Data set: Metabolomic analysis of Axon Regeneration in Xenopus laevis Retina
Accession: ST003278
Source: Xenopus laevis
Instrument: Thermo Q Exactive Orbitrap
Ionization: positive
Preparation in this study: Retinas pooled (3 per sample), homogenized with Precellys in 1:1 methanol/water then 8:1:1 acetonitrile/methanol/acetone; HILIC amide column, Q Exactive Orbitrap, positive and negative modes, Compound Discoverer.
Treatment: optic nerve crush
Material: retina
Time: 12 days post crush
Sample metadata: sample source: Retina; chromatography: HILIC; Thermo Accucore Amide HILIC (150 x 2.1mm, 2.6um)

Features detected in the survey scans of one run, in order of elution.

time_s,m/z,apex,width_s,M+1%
878,317.193,1.6e5,4,-
878,264.195,1.6e5,3,-
878,678.478,1.6e5,4,-
878,320.294,1.6e5,3,-
878,460.311,1.6e5,5,-
878,374.341,1.5e5,3,-
878,452.321,1.5e5,8,-
878,161.107,1.5e5,6,-
878,380.337,1.5e5,4,-
878,457.132,1.5e5,5,-
878,126.128,1.5e5,5,-
878,329.172,1.5e5,5,-
878,227.125,1.5e5,3,-
878,272.294,1.5e5,4,-
878,408.368,1.5e5,5,-
878,431.224,1.5e5,5,-
878,502.373,1.5e5,4,-
878,310.222,1.5e5,3,-
878,293.045,1.5e5,3,-
878,368.177,1.4e5,4,-
878,328.321,1.4e5,5,-
878,183.149,1.4e5,3,-
878,169.170,1.4e5,5,-
878,655.381,1.4e5,4,-
878,156.042,1.4e5,5,-
878,463.302,1.4e5,3,-
878,556.441,1.4e5,4,-
878,570.457,1.4e5,4,-
878,186.185,1.4e5,3,-
878,526.431,1.4e5,4,-
878,184.112,1.4e5,7,-
878,512.415,1.4e5,5,-
878,114.066,1.3e5,4,-
878,551.355,1.3e5,3,-
878,452.394,1.3e5,5,-
878,242.925,1.3e5,5,-
878,123.092,1.3e5,5,-
878,326.378,1.3e5,3,-
878,757.470,1.3e5,4,-
878,186.149,1.3e5,4,-
878,162.128,1.2e5,5,-
878,176.143,1.2e5,3,-
878,303.141,1.2e5,3,-
878,468.389,1.2e5,4,-
878,259.115,1.2e5,6,-
878,179.154,1.2e5,6,-
878,356.316,1.2e5,5,-
878,705.134,1.2e5,4,-
878,840.567,1.2e5,5,-
878,362.926,1.2e5,7,-
878,448.363,1.1e5,6,-
878,138.068,1.1e5,5,-
878,368.425,1.1e5,3,-
878,600.467,1.1e5,5,-
878,421.048,1.1e5,5,-
878,294.279,1.1e5,7,-
878,394.352,1.1e5,5,-
878,722.504,1.1e5,4,-
878,168.113,1.1e5,5,-
878,220.206,1.1e5,5,-
878,382.192,1.1e5,3,-
878,380.177,1.1e5,3,-
878,429.318,1.1e5,4,-
878,614.483,1.1e5,5,-
878,424.363,1.1e5,5,-
878,567.329,1.1e5,6,-
878,214.216,1.1e5,5,-
878,817.470,1.0e5,5,-
878,496.420,1.0e5,4,-
878,359.204,1.0e5,3,-
878,320.289,1.0e5,5,-
878,487.360,1.0e5,5,-
878,200.164,1.0e5,5,-
878,228.232,1.0e5,8,-
878,368.264,1.0e5,6,-
878,200.201,1.0e5,7,-
878,91.055,1.0e5,3,-
878,400.305,1.0e5,5,-
878,312.238,1.0e5,6,-
878,303.177,1.0e5,6,-
878,338.253,1.0e5,6,-
878,443.334,9.9e4,3,-
878,133.076,9.9e4,5,-
878,648.467,9.9e4,4,-
878,438.378,9.8e4,5,-
878,473.344,9.7e4,3,-
878,212.201,9.6e4,6,-
878,458.347,9.3e4,6,-
878,286.310,9.1e4,4,-
878,403.082,9.0e4,6,-
878,270.191,8.7e4,6,-
884,114.111,1.0e6,4,-
884,389.177,8.6e5,4,28
884,203.175,8.1e5,4,-
884,146.980,8.0e5,4,-
884,391.193,7.3e5,4,-
884,251.185,7.1e5,4,11
884,308.243,7.1e5,4,16
884,141.138,6.9e5,4,-
884,193.133,6.4e5,4,11
